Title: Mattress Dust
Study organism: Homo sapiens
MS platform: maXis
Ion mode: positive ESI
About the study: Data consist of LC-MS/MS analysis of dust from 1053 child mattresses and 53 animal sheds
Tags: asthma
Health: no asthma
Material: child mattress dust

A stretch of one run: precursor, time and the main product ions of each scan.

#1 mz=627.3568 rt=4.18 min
# MAJOR, above 25% of base peak
627.3563

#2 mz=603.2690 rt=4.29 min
# MAJOR, above 25% of base peak
227.0588, 245.0682, 263.0805, 415.1626
# MINOR, below 25%
210.0528, 228.0612, 246.0724, 247.0611, 264.0810, 265.0823, 416.1669, 417.1609, 433.1774, 434.1732, 600.3604

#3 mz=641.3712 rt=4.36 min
# MAJOR, above 25% of base peak
641.3715
# MINOR, below 25%
639.3623

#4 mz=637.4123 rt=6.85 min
# MAJOR, above 25% of base peak
637.4117
# MINOR, below 25%
635.4384

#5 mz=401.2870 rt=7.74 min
# MAJOR, above 25% of base peak
401.2868
# MINOR, below 25%
281.2459, 296.2929, 297.2950

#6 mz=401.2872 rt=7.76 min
# MAJOR, above 25% of base peak
401.2864
# MINOR, below 25%
281.2482, 282.2462, 296.2932, 297.2952, 298.2968, 399.1770

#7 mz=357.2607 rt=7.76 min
# MAJOR, above 25% of base peak
357.2603
# MINOR, below 25%
282.2787, 296.2938, 297.2962

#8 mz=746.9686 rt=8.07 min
# MAJOR, above 25% of base peak
121.0631, 133.0841, 144.0761, 147.0799, 149.0915, 166.0881, 177.1107, 188.1021, 209.1117, 221.1389, 247.2042, 248.2059, 291.2291, 363.1675, 407.2054, 451.2351, 495.2538, 539.2830, 746.9646
# MINOR, below 25%
193.1231, 210.1158, 225.1265, 232.1301, 289.1783, 375.1902, 452.2364

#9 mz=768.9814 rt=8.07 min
# MAJOR, above 25% of base peak
133.0873, 144.0760, 147.0784, 165.0905, 166.0880, 177.1117, 221.1390, 247.2054, 248.2066, 289.1872, 291.2272, 292.2325, 355.7205, 451.2285, 768.9736

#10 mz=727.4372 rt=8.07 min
# MAJOR, above 25% of base peak
727.4311
# MINOR, below 25%
133.0867, 144.0752, 147.0787, 163.1103, 165.0870, 166.0897, 177.1105, 232.1260, 247.2054, 265.1632, 291.2316, 292.2394, 407.1972, 408.2129, 451.2298, 452.2284, 495.2561, 539.2842, 724.4396

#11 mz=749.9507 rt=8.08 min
# MAJOR, above 25% of base peak
749.9451
# MINOR, below 25%
133.0845, 144.0732, 163.1150, 177.1112, 247.2026, 291.2267, 407.2021, 495.2510

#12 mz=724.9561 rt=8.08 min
# MAJOR, above 25% of base peak
117.0883, 121.0629, 133.0855, 144.0765, 166.0869, 177.1115, 188.1012, 210.1187, 221.1335, 247.2040, 248.2109, 291.2312, 292.2336, 335.2653, 364.1818, 407.2068, 451.2278, 495.2498, 701.3954
